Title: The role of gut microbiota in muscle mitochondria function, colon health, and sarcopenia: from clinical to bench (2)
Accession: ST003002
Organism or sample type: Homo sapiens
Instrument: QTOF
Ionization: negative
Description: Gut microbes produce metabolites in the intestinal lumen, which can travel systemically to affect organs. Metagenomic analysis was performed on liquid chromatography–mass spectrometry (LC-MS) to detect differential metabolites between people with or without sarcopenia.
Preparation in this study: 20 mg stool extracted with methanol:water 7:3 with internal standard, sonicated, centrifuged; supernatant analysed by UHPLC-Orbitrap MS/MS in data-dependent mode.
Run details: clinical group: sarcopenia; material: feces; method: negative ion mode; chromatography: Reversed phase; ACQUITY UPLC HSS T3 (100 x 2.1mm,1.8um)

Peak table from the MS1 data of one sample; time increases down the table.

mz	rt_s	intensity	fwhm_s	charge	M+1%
255.821	505	7.3e2	16	-	-
219.845	505	7.0e2	16	-	-
101.925	505	2.9e2	11	-	-
241.181	505	8.4e2	58	-	-
218.876	505	7.7e2	27	-	-
241.793	506	6.4e2	23	-	-
770.859	506	2.9e2	3	-	-
221.843	506	5.0e2	16	-	-
277.769	506	3.3e2	12	-	-
257.819	507	7.4e2	16	-	-
270.974	507	3.2e2	13	-	-
145.865	507	3.2e2	6	-	-
195.933	507	5.7e2	18	-	-
143.868	507	3.5e2	14	-	-
279.767	507	2.9e2	9	-	-
204.000	507	2.6e2	4	-	-
159.939	508	3.5e2	4	-	-
263.129	508	3.2e2	3	-	-
192.958	509	5.5e2	30	-	-
243.790	509	4.9e2	22	-	-
176.837	509	3.6e2	6	-	-
576.301	510	7.5e2	3	-	-
549.281	510	5.4e2	3	-	-
186.158	510	2.5e2	6	-	-
269.211	512	3.6e2	2	-	-
244.199	512	5.7e2	13	-	-
335.221	513	3.6e2	2	-	-
398.218	514	5.1e2	2	-	-
247.892	514	5.1e2	40	-	-
284.931	514	3.6e2	6	-	-
176.837	514	3.0e2	7	-	-
716.367	514	4.0e2	2	-	-
170.887	515	6.1e2	27	-	-
199.902	516	7.6e2	27	-	-
159.939	516	3.3e2	4	-	-
119.947	516	5.9e2	16	-	-
197.190	516	3.7e2	23	-	-
198.907	517	5.0e2	16	-	-
500.912	518	3.1e2	10	-	-
172.884	519	4.7e2	17	-	-
271.227	519	3.2e2	3	-	-
592.193	520	3.7e2	4	-	-
102.924	520	4.5e2	18	-	-
160.935	520	4.0e2	44	-	-
550.245	521	3.7e2	3	-	-
927.542	521	6.6e2	3	-	-
534.279	521	4.7e2	4	-	-
211.000	521	3.1e2	5	-	-
515.272	521	2.7e2	3	-	-
510.235	522	6.6e2	5	-	-
551.303	524	4.9e2	5	-	-
101.925	524	2.8e2	8	-	-
455.245	525	6.1e2	7	-	-
101.002	525	4.6e2	86	-	-
204.970	525	2.8e2	9	-	-
226.978	526	3.0e2	6	-	-
385.258	526	9.5e2	3	-	-
480.307	526	8.1e2	4	-	-
172.884	527	3.5e2	8	-	-
101.925	528	2.8e2	2	-	-
210.949	529	6.8e2	21	-	-
136.867	530	3.1e2	2	-	-
198.906	530	3.3e2	9	-	-
270.973	531	3.2e2	3	-	-
323.216	532	4.2e2	3	-	-
114.949	532	3.8e2	16	-	-
255.196	533	5.5e2	60	-	-
356.267	534	6.0e2	17	-	-
331.203	534	2.7e2	3	-	-
172.884	534	3.3e2	5	-	-
455.245	535	3.5e2	6	-	-
119.947	536	3.8e2	33	-	-
192.958	538	3.7e2	12	-	-
204.970	538	3.3e2	10	-	-
185.154	538	4.7e2	6	-	-
143.991	538	3.6e2	4	-	-
383.243	539	6.2e2	3	-	-
211.946	539	6.1e2	19	-	-
578.216	539	4.1e2	4	-	-
257.819	539	3.2e2	7	-	-
114.949	539	3.2e2	7	-	-
500.912	540	3.4e2	16	-	-
194.989	540	3.0e2	4	-	-
436.282	541	9.3e2	3	-	-
198.906	541	3.7e2	8	-	-
583.334	542	3.7e2	4	-	-
612.893	542	2.5e2	5	-	-
172.884	542	2.9e2	5	-	-
154.946	543	3.3e2	5	-	-
258.215	543	2.4e2	3	-	-
466.295	544	4.8e2	5	-	-
580.359	544	4.3e2	4	-	-
243.790	544	3.9e2	18	-	-
195.933	544	3.3e2	5	-	-
983.989	544	3.3e2	78	-	-
269.212	545	5.4e2	5	-	-
293.211	545	1.0e3	6	-	-
248.902	547	3.1e2	3	-	-
375.289	548	4.6e2	2	-	-
60.988	549	3.5e2	34	-	-
82.954	550	3.5e2	6	-	-
138.019	550	2.7e2	4	-	-
429.297	554	2.9e2	2	-	-
379.245	555	6.2e2	4	-	-
482.251	555	6.0e2	8	-	-
466.296	555	3.2e2	3	-	-
382.220	555	6.9e2	3	-	-
355.201	555	3.1e2	2	-	-
197.962	556	5.9e2	103	-	-
185.118	556	5.0e2	2	-	-
460.266	557	9.4e2	4	-	-
435.310	557	5.8e2	4	-	-
433.247	557	4.1e2	2	-	-
204.970	557	3.2e2	14	-	-
457.292	557	7.1e2	4	-	-
471.276	557	4.1e2	3	-	-
462.297	559	2.9e2	2	-	-
285.242	560	5.9e2	3	-	-
201.025	560	3.5e2	18	-	-
218.876	560	3.5e2	4	-	-
197.906	561	8.5e2	18	-	-
544.315	561	4.8e2	5	-	-
211.946	561	2.9e2	4	-	-
626.274	561	6.6e2	5	1	43
241.793	561	2.8e2	3	-	-
494.323	562	3.7e2	3	-	-
201.802	563	3.4e2	9	-	-
199.902	563	3.2e2	6	-	-
577.266	563	2.6e2	3	-	-
160.936	564	3.6e2	6	-	-
269.212	564	3.8e2	6	-	-
387.229	568	4.1e2	2	-	-
119.947	569	4.2e2	16	-	-
218.876	569	2.9e2	4	-	-
269.211	570	3.4e2	12	-	-
612.893	572	3.2e2	21	-	-
983.990	572	2.7e2	11	-	-
174.967	574	2.7e2	4	-	-
577.265	575	4.6e2	3	-	-
236.816	576	3.1e2	6	-	-
331.189	578	7.9e2	3	-	-
334.163	578	4.7e2	2	-	-
537.322	579	8.6e2	8	-	-
227.201	582	5.0e2	19	-	-
535.308	583	6.5e2	5	-	-
255.791	583	3.5e2	5	-	-
379.314	583	6.2e2	3	-	-
460.266	585	8.8e2	3	-	-
403.280	585	8.7e2	3	-	-
376.261	585	6.9e2	3	-	-
101.925	585	4.1e2	22	-	-
236.816	585	4.0e2	15	-	-
250.144	585	3.5e2	2	-	-
433.246	585	3.0e2	3	-	-
457.292	586	4.2e2	4	-	-
295.263	587	7.9e2	11	-	-
253.794	587	6.8e2	8	-	-
387.229	588	9.3e2	3	-	-
201.906	588	8.5e2	29	-	-
256.845	588	4.5e2	11	-	-
255.791	588	4.1e2	2	-	-
435.232	589	4.3e2	2	-	-
480.308	590	3.5e2	3	-	-
97.931	591	6.8e2	61	-	-
162.914	591	3.6e2	3	-	-
83.931	591	3.0e2	5	-	-
599.523	591	5.9e2	3	-	-
462.096	591	4.0e2	4	-	-
359.215	591	2.9e2	3	-	-
439.175	592	5.9e2	6	-	-
385.239	592	5.3e2	6	-	-
460.099	592	4.2e2	3	-	-
786.840	593	2.7e2	3	-	-
103.977	594	8.2e2	58	-	-
983.989	594	3.4e2	16	-	-
59.015	595	6.6e2	5	-	-
295.264	595	4.3e2	3	-	-
155.865	596	7.7e2	29	-	-
387.273	596	5.1e2	2	-	-
255.791	597	7.3e2	24	-	-
411.272	597	3.8e2	2	-	-
141.016	598	4.8e2	12	-	-
256.845	598	4.6e2	36	-	-
227.201	598	5.6e2	21	-	-
101.002	599	3.8e2	7	-	-
265.147	602	6.8e2	8	-	-
199.850	603	3.7e2	41	-	-
382.219	605	8.5e2	4	-	-
379.245	605	8.2e2	4	-	-
335.217	605	6.5e2	2	-	-
355.201	605	3.2e2	2	-	-
114.989	606	3.7e2	6	-	-
249.963	607	3.5e2	18	-	-
209.948	608	3.2e2	6	-	-
439.246	609	2.5e2	4	-	-
101.925	613	4.4e2	6	-	-
311.167	613	2.9e2	9	-	-
507.313	615	8.9e2	8	1	49
786.838	615	3.4e2	14	-	-
60.988	616	5.4e2	129	-	-
